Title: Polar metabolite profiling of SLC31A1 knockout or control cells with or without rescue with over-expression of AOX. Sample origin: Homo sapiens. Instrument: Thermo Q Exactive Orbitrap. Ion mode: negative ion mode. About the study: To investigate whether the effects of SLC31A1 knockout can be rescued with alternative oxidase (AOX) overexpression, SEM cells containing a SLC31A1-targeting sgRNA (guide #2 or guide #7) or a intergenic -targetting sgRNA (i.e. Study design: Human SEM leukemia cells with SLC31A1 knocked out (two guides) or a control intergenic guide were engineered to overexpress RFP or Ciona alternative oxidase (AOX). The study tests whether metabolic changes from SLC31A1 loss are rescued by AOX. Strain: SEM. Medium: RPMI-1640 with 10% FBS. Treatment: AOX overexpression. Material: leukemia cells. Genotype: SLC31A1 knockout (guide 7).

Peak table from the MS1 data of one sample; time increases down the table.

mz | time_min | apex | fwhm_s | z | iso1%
155.035 | 8.33 | 2.5e5 | 27 | - | -
201.052 | 8.33 | 2.4e5 | 14 | - | -
166.999 | 8.33 | 1.9e5 | 14 | - | -
162.041 | 8.33 | 1.7e5 | 24 | - | -
199.025 | 8.33 | 1.3e5 | 18 | - | -
185.009 | 8.33 | 1.3e5 | 12 | - | -
238.065 | 8.33 | 1.0e5 | 11 | - | -
315.057 | 8.33 | 9.8e4 | 5 | - | -
223.029 | 8.33 | 8.0e4 | 5 | - | -
495.080 | 8.33 | 7.9e4 | 12 | - | -
348.058 | 8.33 | 7.6e4 | 5 | - | -
229.997 | 8.33 | 7.5e4 | 6 | - | -
594.106 | 8.33 | 7.3e4 | 6 | - | -
237.062 | 8.35 | 8.7e5 | 26 | - | -
125.024 | 8.35 | 3.8e5 | 35 | - | -
371.020 | 8.35 | 2.0e5 | 18 | - | -
120.999 | 8.35 | 1.9e5 | 30 | - | -
145.031 | 8.35 | 1.8e5 | 14 | - | -
115.076 | 8.35 | 1.4e5 | 24 | - | -
163.061 | 8.35 | 1.1e5 | 8 | - | -
121.041 | 8.35 | 1.1e5 | 8 | - | -
241.218 | 8.35 | 8.6e4 | 5 | - | -
445.100 | 8.35 | 7.6e4 | 21 | - | -
122.025 | 8.38 | 3.3e5 | 44 | - | -
145.051 | 8.38 | 2.1e5 | 26 | - | -
233.067 | 8.38 | 2.1e5 | 12 | - | -
226.018 | 8.38 | 1.7e5 | 11 | 1 | 24
255.992 | 8.38 | 1.7e5 | 12 | - | -
308.099 | 8.38 | 1.6e5 | 12 | - | -
211.002 | 8.38 | 1.5e5 | 8 | - | -
153.031 | 8.38 | 1.4e5 | 14 | - | -
87.045 | 8.38 | 9.7e4 | 8 | - | -
236.050 | 8.38 | 7.1e4 | 9 | - | -
334.047 | 8.40 | 1.5e6 | 3 | - | -
336.064 | 8.40 | 1.1e6 | 12 | - | -
135.036 | 8.40 | 4.2e5 | 12 | - | -
353.054 | 8.40 | 3.5e5 | 38 | - | -
138.986 | 8.40 | 3.2e5 | 5 | - | -
231.062 | 8.40 | 2.9e5 | 12 | - | -
380.065 | 8.40 | 2.4e5 | 3 | - | -
397.964 | 8.40 | 2.4e5 | 3 | - | -
135.072 | 8.40 | 2.3e5 | 8 | - | -
72.993 | 8.40 | 2.1e5 | 21 | - | -
136.040 | 8.40 | 2.0e5 | 26 | - | -
283.265 | 8.40 | 1.9e5 | 36 | - | -
134.989 | 8.40 | 1.9e5 | 9 | - | -
222.999 | 8.40 | 1.7e5 | 3 | - | -
183.000 | 8.40 | 1.6e5 | 11 | - | -
293.176 | 8.40 | 1.3e5 | 5 | - | -
293.069 | 8.40 | 1.2e5 | 13 | - | -
216.015 | 8.40 | 1.2e5 | 6 | - | -
303.466 | 8.40 | 1.2e5 | 5 | - | -
307.032 | 8.40 | 1.2e5 | 7 | - | -
350.976 | 8.40 | 1.2e5 | 5 | - | -
350.042 | 8.40 | 1.1e5 | 5 | - | -
221.067 | 8.40 | 1.1e5 | 11 | - | -
291.053 | 8.40 | 1.0e5 | 3 | - | -
269.030 | 8.40 | 9.5e4 | 8 | - | -
134.025 | 8.40 | 8.9e4 | 6 | - | -
274.000 | 8.40 | 8.8e4 | 5 | - | -
297.048 | 8.40 | 8.5e4 | 5 | - | -
260.992 | 8.40 | 8.4e4 | 5 | - | -
274.057 | 8.40 | 7.9e4 | 6 | - | -
86.001 | 8.40 | 7.8e4 | 12 | - | -
353.018 | 8.40 | 7.7e4 | 5 | - | -
441.107 | 8.40 | 7.1e4 | 5 | - | -
382.965 | 8.40 | 6.9e4 | 5 | - | -
233.155 | 8.40 | 6.7e4 | 8 | - | -
593.101 | 8.42 | 1.3e5 | 20 | - | -
168.013 | 8.43 | 7.8e5 | 12 | - | -
165.050 | 8.43 | 5.8e5 | 14 | - | -
193.008 | 8.43 | 2.3e5 | 35 | - | -
215.056 | 8.43 | 2.2e5 | 18 | - | -
143.035 | 8.43 | 1.9e5 | 29 | - | -
114.020 | 8.43 | 1.6e5 | 26 | - | -
345.067 | 8.43 | 1.4e5 | 13 | - | -
277.145 | 8.43 | 1.3e5 | 12 | - | -
237.125 | 8.43 | 1.3e5 | 6 | - | -
185.112 | 8.43 | 1.2e5 | 9 | - | -
140.035 | 8.43 | 9.5e4 | 11 | - | -
411.099 | 8.43 | 9.2e4 | 27 | - | -
358.071 | 8.43 | 8.3e4 | 5 | - | -
354.076 | 8.43 | 7.8e4 | 9 | - | -
395.046 | 8.45 | 1.3e5 | 13 | - | -
203.020 | 8.45 | 1.3e6 | 14 | 1 | 11
118.051 | 8.45 | 4.9e5 | 14 | - | -
144.968 | 8.45 | 4.1e5 | 11 | - | -
145.062 | 8.45 | 3.9e5 | 9 | - | -
331.088 | 8.45 | 3.3e5 | 9 | - | -
187.024 | 8.45 | 2.7e5 | 33 | - | -
369.086 | 8.45 | 2.7e5 | 12 | 1 | 8
212.003 | 8.45 | 2.5e5 | 20 | - | -
329.073 | 8.45 | 2.3e5 | 14 | - | -
148.033 | 8.45 | 2.0e5 | 26 | - | -
373.045 | 8.45 | 1.9e5 | 11 | - | -
343.034 | 8.45 | 1.7e5 | 9 | - | -
125.007 | 8.45 | 1.4e5 | 30 | - | -
138.023 | 8.45 | 1.1e5 | 7 | - | -
368.090 | 8.45 | 1.1e5 | 11 | - | -
402.014 | 8.45 | 1.1e5 | 12 | - | -
